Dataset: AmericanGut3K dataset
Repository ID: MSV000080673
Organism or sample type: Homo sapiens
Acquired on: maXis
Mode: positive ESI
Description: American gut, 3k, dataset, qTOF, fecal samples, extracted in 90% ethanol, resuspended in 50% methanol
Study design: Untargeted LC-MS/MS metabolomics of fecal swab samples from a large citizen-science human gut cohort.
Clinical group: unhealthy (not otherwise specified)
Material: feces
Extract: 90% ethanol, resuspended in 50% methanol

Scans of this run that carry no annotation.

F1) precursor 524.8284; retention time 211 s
87.047   20; 89.059   95; 133.087   100; 166.091   28; 177.115   53; 190.133   13; 199.126   29; 210.116   50; 221.137   50; 232.129   35; 239.156   17; 254.144   23; 283.186   13; 516.320   19

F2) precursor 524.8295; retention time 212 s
89.058   100; 124.078   25; 133.086   80; 144.077   24; 166.087   32; 177.110   45; 188.106   38; 210.115   21; 221.137   30; 230.160   17; 232.132   27; 309.188   16; 353.223   14; 523.279   27

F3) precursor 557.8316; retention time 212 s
89.060   98; 133.085   51; 177.113   33; 188.100   46; 210.112   24; 221.134   25; 232.130   17; 546.845   33; 547.340   29; 549.320   93; 549.828   76; 550.330   28; 555.867   33; 557.829   100

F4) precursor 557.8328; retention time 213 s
89.058   60; 133.088   43; 144.074   52; 177.111   79; 188.104   68; 210.120   61; 232.135   51; 233.064   28; 320.183   35; 546.837   30; 549.315   100; 549.827   39; 555.858   35; 557.828   73

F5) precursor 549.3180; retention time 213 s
87.044   14; 89.058   47; 131.068   19; 133.085   100; 166.089   15; 177.111   31; 188.106   30; 210.113   31; 221.139   47; 232.129   24; 254.144   26; 276.159   17; 546.842   16; 547.338   14

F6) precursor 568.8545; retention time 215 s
89.059   100; 102.066   20; 133.087   63; 144.073   25; 166.089   40; 175.095   15; 177.113   63; 210.113   20; 232.131   17; 252.756   15; 323.001   12; 379.161   17; 560.350   16; 567.303   12

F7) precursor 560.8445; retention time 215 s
80.055   17; 89.059   100; 90.061   10; 102.069   28; 103.072   15; 133.085   85; 146.098   12; 155.100   44; 177.113   36; 199.125   28; 263.147   12; 265.161   17; 301.123   18; 445.258   10

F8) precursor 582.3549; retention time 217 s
87.042   14; 89.059   61; 133.084   100; 177.112   59; 199.126   27; 210.112   11; 221.139   39; 222.138   9; 243.153   27; 265.165   8; 283.172   9; 579.861   11; 580.322   7; 580.348   10

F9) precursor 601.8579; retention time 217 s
111.076   17; 133.084   70; 177.107   39; 188.100   18; 211.125   19; 276.152   33; 298.165   29; 353.216   20; 428.155   21; 593.347   66; 593.850   33; 594.851   21; 599.883   33; 601.857   100

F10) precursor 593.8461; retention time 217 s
87.045   23; 89.060   51; 133.086   100; 144.078   22; 177.111   56; 188.107   26; 210.122   25; 254.144   18; 276.158   16; 364.704   12; 531.926   12; 540.938   14; 591.360   13; 593.849   23

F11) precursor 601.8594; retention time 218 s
89.059   33; 90.061   17; 133.087   100; 155.096   23; 177.109   47; 199.125   18; 243.150   34; 309.184   20; 546.814   17; 591.356   26; 593.353   36; 593.838   22; 599.384   20; 601.862   78

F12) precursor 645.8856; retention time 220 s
133.085   66; 166.090   25; 177.109   40; 232.130   29; 284.146   24; 425.145   21; 622.027   41; 634.914   44; 637.376   66; 637.901   29; 638.373   25; 643.427   26; 644.004   100; 645.892   86

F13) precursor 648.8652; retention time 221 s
89.059   28; 133.086   21; 151.010   19; 334.900   18; 336.224   37; 369.157   18; 454.735   18; 497.678   19; 556.114   18; 613.651   19; 645.880   82; 646.400   50; 646.886   32; 648.870   100

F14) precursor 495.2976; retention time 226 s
396.327   64; 397.330   18; 398.330   5; 414.337   100; 415.342   34; 416.345   4; 495.297   46

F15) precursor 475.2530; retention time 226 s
89.059   25; 103.069   11; 133.088   11; 136.076   15; 155.100   11; 167.064   11; 177.113   12; 188.102   19; 232.129   24; 352.179   11; 359.242   11; 395.030   13; 472.312   14; 475.251   100

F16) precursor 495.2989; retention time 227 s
144.079   3; 166.090   6; 210.117   4; 232.131   4; 369.348   3; 396.326   54; 397.333   13; 398.332   8; 412.281   3; 414.338   100; 415.343   36; 416.346   5; 495.297   42

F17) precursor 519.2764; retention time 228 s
210.111   6; 254.147   9; 265.111   6; 419.198   7; 440.273   7; 460.990   8; 465.795   6; 472.478   7; 481.276   7; 488.979   6; 509.619   6; 516.342   8; 517.285   8; 519.274   100

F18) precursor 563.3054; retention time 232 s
133.088   6; 186.140   5; 205.008   5; 217.036   5; 399.244   5; 467.374   5; 488.201   5; 519.012   6; 519.208   7; 551.831   5; 560.394   31; 561.344   6; 561.653   5; 563.302   100

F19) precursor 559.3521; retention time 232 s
89.042   10; 133.969   12; 147.036   10; 215.127   100; 259.153   28; 285.176   12; 317.116   13; 404.225   12; 460.250   11; 523.321   18; 541.320   13; 542.340   10; 557.293   11; 557.647   25

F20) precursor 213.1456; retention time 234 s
84.086   5; 129.938   5; 148.997   5; 149.126   7; 149.939   5; 191.039   4; 195.129   4; 213.146   100

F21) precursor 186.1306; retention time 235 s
75.026   17; 77.004   8; 93.035   7; 107.048   7; 127.067   7; 127.096   7; 143.972   6; 154.963   9; 159.010   6; 163.117   100; 164.113   28; 165.110   6; 181.124   12; 186.129   24

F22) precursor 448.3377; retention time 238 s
121.103   10; 127.109   5; 156.104   6; 161.131   9; 177.113   7; 255.101   7; 273.232   6; 363.039   6; 428.318   68; 429.319   14; 430.332   100; 431.331   19; 432.335   5; 446.382   6

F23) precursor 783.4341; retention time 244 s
161.135   8; 270.944   11; 275.293   10; 290.107   10; 419.216   9; 433.725   9; 438.259   12; 444.183   11; 489.103   14; 498.884   9; 624.200   9; 704.987   13; 711.470   16; 783.443   100

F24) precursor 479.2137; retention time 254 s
107.093   18; 177.132   13; 178.979   13; 181.107   18; 238.123   49; 239.133   13; 268.133   34; 273.196   13; 345.215   12; 447.230   15; 449.198   15; 449.224   15; 476.571   12; 479.210   100

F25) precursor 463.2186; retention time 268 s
83.082   10; 117.068   10; 125.100   12; 127.037   9; 167.087   14; 196.114   27; 245.160   10; 248.159   11; 251.178   12; 252.139   100; 253.204   11; 381.133   11; 426.284   14; 463.217   40

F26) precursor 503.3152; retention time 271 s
179.930   10; 190.167   10; 221.151   11; 247.164   10; 250.185   9; 277.219   9; 351.180   9; 357.264   9; 380.088   13; 403.283   10; 405.150   10; 460.292   10; 466.075   9; 503.320   100

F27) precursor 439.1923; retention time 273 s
97.104   10; 99.041   8; 183.129   8; 255.220   11; 259.142   10; 277.058   9; 319.147   23; 321.152   10; 379.174   17; 397.272   40; 398.273   10; 437.181   17; 437.234   19; 439.197   100

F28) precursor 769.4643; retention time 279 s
147.080   12; 173.100   14; 201.159   8; 321.217   19; 331.206   9; 349.215   17; 367.226   76; 368.236   14; 369.230   11; 381.189   9; 385.235   100; 386.248   27; 408.230   11; 441.184   11

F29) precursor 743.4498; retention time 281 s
299.235   3; 343.227   6; 345.245   3; 361.238   5; 362.241   6; 363.252   8; 383.219   100; 384.222   24; 385.235   14; 401.230   57; 402.235   15; 560.327   3; 743.449   17

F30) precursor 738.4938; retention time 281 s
297.222   23; 298.227   6; 315.234   18; 316.237   6; 343.227   52; 344.230   10; 361.237   100; 362.242   24; 363.250   10; 378.264   14; 383.219   53; 401.230   29; 560.333   6; 560.832   5

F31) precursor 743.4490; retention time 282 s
343.230   5; 344.230   3; 361.237   6; 362.241   7; 363.247   3; 383.219   100; 384.223   23; 385.233   12; 401.230   59; 402.232   14; 403.239   4; 560.324   4; 743.448   21

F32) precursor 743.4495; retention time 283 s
343.214   4; 350.333   4; 361.237   16; 362.244   24; 363.259   4; 369.240   8; 383.220   100; 384.228   30; 385.230   11; 386.237   7; 401.229   62; 402.232   7; 560.816   4; 743.445   16

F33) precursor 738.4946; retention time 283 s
140.998   6; 279.215   10; 297.221   22; 315.235   22; 343.227   47; 361.237   100; 362.242   28; 378.264   29; 379.262   9; 383.226   29; 401.232   25; 431.973   7; 435.208   9; 615.233   6

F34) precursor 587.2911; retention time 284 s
95.046   4; 131.086   4; 240.127   5; 284.119   5; 299.138   65; 300.136   8; 478.343   5; 496.765   5; 511.002   4; 525.229   4; 527.251   6; 544.257   4; 569.275   5; 587.287   100

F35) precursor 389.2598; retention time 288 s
97.064   18; 109.064   16; 123.080   6; 145.101   8; 199.147   6; 209.132   6; 323.237   38; 324.239   12; 333.221   8; 351.232   24; 352.235   6; 369.242   100; 370.245   29; 387.253   65

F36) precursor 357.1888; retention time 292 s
95.017   7; 95.078   6; 163.157   5; 177.129   5; 191.146   5; 219.114   6; 233.129   10; 251.060   5; 255.104   5; 293.120   6; 295.025   8; 314.163   8; 355.251   8; 357.190   100

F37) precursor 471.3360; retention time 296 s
89.059   4; 133.085   4; 171.138   100; 172.141   14; 453.307   15; 469.202   4

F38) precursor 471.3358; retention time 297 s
171.138   100; 172.140   11; 453.307   16; 454.302   4

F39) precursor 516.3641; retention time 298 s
89.058   5; 133.086   5; 171.138   100; 172.141   11; 303.219   3; 497.331   20; 498.338   5; 514.359   20

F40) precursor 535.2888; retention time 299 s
160.122   11; 202.170   8; 246.166   9; 261.136   9; 352.248   9; 380.206   12; 409.157   9; 457.245   19; 473.003   9; 502.291   10; 533.298   41; 533.349   23; 533.600   11; 535.290   100

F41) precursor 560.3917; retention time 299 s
89.058   4; 133.085   4; 171.138   100; 172.143   10; 541.357   18; 542.366   7; 558.386   38

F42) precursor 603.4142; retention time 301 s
89.059   6; 133.084   7; 171.138   100; 172.140   10; 585.384   11; 586.391   5; 603.415   11

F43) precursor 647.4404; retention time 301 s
89.058   9; 133.085   5; 171.138   100; 172.141   15; 177.112   4; 629.410   13; 630.412   3; 647.441   18

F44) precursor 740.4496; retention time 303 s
89.058   2; 123.122   2; 171.139   4; 193.122   2; 269.222   2; 282.100   2; 595.332   4; 648.403   2; 675.257   2; 736.540   2; 737.364   2; 737.453   2; 737.509   3; 740.451   100

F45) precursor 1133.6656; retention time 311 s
119.087   8; 337.245   7; 357.147   100; 358.156   19; 376.043   7; 411.251   58; 412.254   20; 445.237   9; 724.462   10; 745.408   72; 746.411   53; 747.414   28; 800.521   9; 1133.655   8

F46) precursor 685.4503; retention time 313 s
147.115   6; 185.135   4; 227.179   8; 241.191   7; 243.211   5; 261.186   6; 285.222   5; 337.252   10; 338.255   10; 355.263   100; 356.263   32; 357.151   8; 373.275   65; 374.277   15

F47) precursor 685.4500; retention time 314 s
161.123   7; 213.164   7; 227.180   10; 267.159   8; 282.239   8; 286.215   7; 337.266   9; 343.132   7; 355.260   86; 357.147   40; 373.272   100; 374.280   14; 466.025   7; 510.305   7

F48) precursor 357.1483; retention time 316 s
150.134   7; 165.091   7; 187.157   7; 191.143   8; 193.102   7; 207.143   9; 256.213   10; 298.171   6; 314.187   9; 332.200   6; 333.204   6; 338.229   8; 355.261   32; 357.149   100

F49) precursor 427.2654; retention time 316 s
216.065   6; 254.246   20; 285.242   100; 286.246   24; 365.211   6; 366.214   4; 408.252   19; 409.253   6; 425.210   3; 427.265   14

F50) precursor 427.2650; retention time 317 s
216.064   5; 254.245   8; 285.242   100; 286.248   18; 365.208   9; 408.251   15; 409.254   3; 427.271   7

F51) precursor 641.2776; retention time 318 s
136.083   6; 199.146   12; 200.149   6; 217.153   7; 259.169   5; 319.933   7; 339.190   5; 461.212   8; 521.226   6; 579.274   15; 581.265   23; 582.264   6; 639.296   62; 641.277   100

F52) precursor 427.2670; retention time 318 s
95.085   5; 198.052   9; 254.250   9; 285.242   100; 286.244   11; 365.206   5; 365.741   5; 395.201   5; 405.041   5; 408.249   10; 409.251   7; 425.272   9; 425.283   10; 427.263   7

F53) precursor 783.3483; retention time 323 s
131.001   24; 134.105   25; 149.131   27; 339.261   23; 357.168   25; 357.282   100; 358.262   30; 413.234   23; 485.250   24; 543.251   23; 578.913   30; 663.302   29; 723.314   93; 761.454   30

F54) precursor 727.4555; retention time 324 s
159.114   4; 171.117   4; 338.262   4; 357.277   5; 358.282   6; 413.267   12; 415.280   100; 416.284   17; 417.253   5; 417.313   4; 433.298   16; 667.318   6; 724.368   3; 725.332   12

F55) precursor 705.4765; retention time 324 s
147.112   4; 175.150   10; 213.167   5; 225.164   5; 247.171   7; 337.253   11; 339.269   15; 355.261   37; 356.266   14; 357.278   100; 358.283   37; 373.272   26; 374.279   9; 375.284   5

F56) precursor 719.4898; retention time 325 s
133.086   8; 171.142   7; 235.171   7; 250.191   6; 275.197   8; 337.250   10; 339.269   14; 355.265   37; 356.271   15; 357.280   100; 358.284   47; 373.274   19; 375.281   9; 410.329   9

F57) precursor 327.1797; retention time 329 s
89.059   10; 91.054   17; 131.087   7; 161.134   9; 179.106   7; 189.163   9; 199.153   10; 207.170   14; 261.220   7; 267.193   9; 271.329   8; 290.190   16; 325.272   8; 327.176   100

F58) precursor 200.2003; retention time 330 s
114.972   5; 156.976   7; 158.190   11; 181.155   7; 200.202   100

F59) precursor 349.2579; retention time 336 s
95.084   14; 96.086   3; 109.098   5; 151.149   16; 155.145   4; 196.096   4; 199.170   100; 200.175   19; 211.169   11; 271.193   14; 291.194   4; 304.183   3; 347.181   6

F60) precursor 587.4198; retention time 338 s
89.058   4; 133.086   4; 199.169   100; 200.172   13; 569.392   15; 570.387   4; 584.280   4; 587.422   8

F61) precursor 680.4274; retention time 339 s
133.100   2; 199.169   2; 507.276   4; 680.429   100

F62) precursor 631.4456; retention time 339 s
89.059   6; 133.088   4; 177.113   5; 199.169   100; 200.173   13; 613.414   11; 614.416   3; 631.444   15

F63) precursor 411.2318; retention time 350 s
134.110   7; 145.103   8; 149.130   8; 163.077   8; 171.136   17; 213.136   8; 291.176   11; 334.154   9; 351.215   28; 371.168   11; 408.210   10; 409.222   9; 409.267   12; 411.231   100

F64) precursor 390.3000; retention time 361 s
117.067   9; 121.100   8; 126.021   17; 135.113   16; 149.137   21; 175.150   11; 214.171   9; 223.058   10; 249.190   11; 250.190   8; 318.164   10; 357.281   20; 358.283   13; 390.296   100

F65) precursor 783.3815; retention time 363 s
115.060   10; 337.249   10; 543.286   10; 544.291   16; 603.311   16; 661.353   18; 721.376   14; 723.360   30; 758.967   9; 759.370   13; 779.380   23; 780.388   13; 781.390   79; 783.384   100

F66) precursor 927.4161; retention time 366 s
147.117   6; 169.098   5; 305.226   12; 365.251   7; 685.353   7; 747.388   5; 807.383   7; 865.420   10; 866.425   5; 867.402   19; 868.396   14; 923.434   8; 925.438   34; 927.426   100

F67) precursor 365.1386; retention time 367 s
105.032   8; 131.844   9; 148.972   6; 154.125   8; 176.147   6; 199.022   7; 232.999   6; 277.253   6; 310.786   7; 322.172   5; 365.138   100

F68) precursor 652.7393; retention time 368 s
85.099   23; 89.058   72; 102.067   23; 133.086   100; 175.085   26; 177.111   78; 188.102   27; 247.202   45; 333.213   50; 347.216   24; 355.226   32; 407.203   28; 651.090   39; 652.734   78

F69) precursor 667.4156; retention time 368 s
89.059   88; 133.086   100; 144.076   66; 149.095   29; 221.139   43; 247.206   56; 265.170   31; 307.273   30; 335.267   41; 551.311   29; 662.073   29; 665.428   32; 665.768   44; 667.415   85

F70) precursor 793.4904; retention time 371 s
85.101   8; 87.042   5; 89.058   20; 133.085   34; 166.088   6; 177.112   12; 221.140   8; 243.153   8; 247.207   9; 265.165   6; 291.233   5; 790.999   71; 791.502   57; 793.480   100

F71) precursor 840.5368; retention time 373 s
227.202   3; 228.205   2; 639.354   3; 836.585   3; 837.506   6; 838.003   3; 838.502   3; 839.023   1; 840.538   100

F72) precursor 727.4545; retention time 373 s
89.059   15; 133.085   17; 177.111   14; 221.138   5; 227.200   100; 228.204   16; 247.206   4; 716.444   4; 724.959   28; 725.464   22

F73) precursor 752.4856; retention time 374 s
227.201   1; 228.205   2; 551.301   3; 749.450   11; 749.951   8; 750.455   3; 752.486   100

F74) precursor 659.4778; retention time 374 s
89.059   7; 133.085   8; 177.112   4; 227.201   100; 228.204   14; 641.447   12; 642.451   4; 659.479   21

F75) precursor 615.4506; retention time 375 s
89.059   6; 133.085   6; 227.201   100; 228.204   12; 597.422   15; 598.424   5; 615.450   14

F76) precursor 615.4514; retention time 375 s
89.059   6; 133.085   6; 177.112   4; 227.201   100; 228.205   16; 597.422   21; 598.424   7; 615.452   21

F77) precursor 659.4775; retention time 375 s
89.059   7; 133.086   6; 227.201   100; 228.204   15; 641.449   12; 642.451   4; 659.477   18

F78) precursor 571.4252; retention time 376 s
89.059   5; 133.086   5; 227.201   100; 228.204   16; 553.395   15; 554.397   6; 571.425   9

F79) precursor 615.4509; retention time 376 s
89.059   5; 133.086   6; 177.111   3; 227.201   100; 228.204   16; 597.421   22; 598.425   7; 615.450   19

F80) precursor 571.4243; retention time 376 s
89.059   4; 133.085   5; 227.200   100; 228.205   15; 553.396   18; 554.399   5; 571.425   11

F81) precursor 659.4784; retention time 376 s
89.059   5; 133.085   5; 227.201   100; 228.204   15; 641.447   11; 642.449   4; 659.478   18

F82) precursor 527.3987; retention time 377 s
89.059   3; 133.085   4; 227.200   100; 228.204   16; 509.368   17; 510.371   5; 527.397   5

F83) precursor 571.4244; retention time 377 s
89.059   4; 133.085   4; 227.201   100; 228.204   15; 553.395   19; 554.399   6; 571.425   11

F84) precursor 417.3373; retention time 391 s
123.045   12; 133.085   15; 137.059   50; 176.081   10; 189.092   12; 191.107   17; 199.106   20; 249.227   10; 268.193   10; 397.012   11; 398.289   16; 412.493   14; 415.284   24; 417.339   100

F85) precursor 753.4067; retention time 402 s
513.318   10; 571.367   4; 573.347   8; 574.351   5; 633.359   12; 691.404   4; 693.381   13; 694.398   10; 695.373   4; 749.461   13; 750.473   17; 751.428   31; 751.513   6; 753.403   100

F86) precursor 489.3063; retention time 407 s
89.060   7; 177.108   6; 227.198   16; 234.230   6; 255.231   52; 256.233   7; 293.243   13; 325.271   7; 361.272   5; 400.754   6; 486.281   14; 487.318   13; 487.359   91; 489.303   100

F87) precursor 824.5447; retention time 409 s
255.234   1; 256.236   2; 595.332   3; 820.593   3; 824.543   100

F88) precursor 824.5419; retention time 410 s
89.059   1; 133.098   2; 197.134   1; 257.238   5; 277.218   1; 369.351   1; 471.741   2; 595.330   3; 809.198   1; 820.232   1; 820.487   1; 820.592   3; 821.585   3; 824.544   100

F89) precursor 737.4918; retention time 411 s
735.487   100; 737.495   10

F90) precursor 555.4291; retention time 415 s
133.086   3; 255.232   100; 256.235   16; 537.399   21; 538.405   7; 555.429   9

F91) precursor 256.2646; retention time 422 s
116.108   12; 134.117   10; 177.118   8; 193.127   6; 210.879   5; 227.178   6; 256.266   100
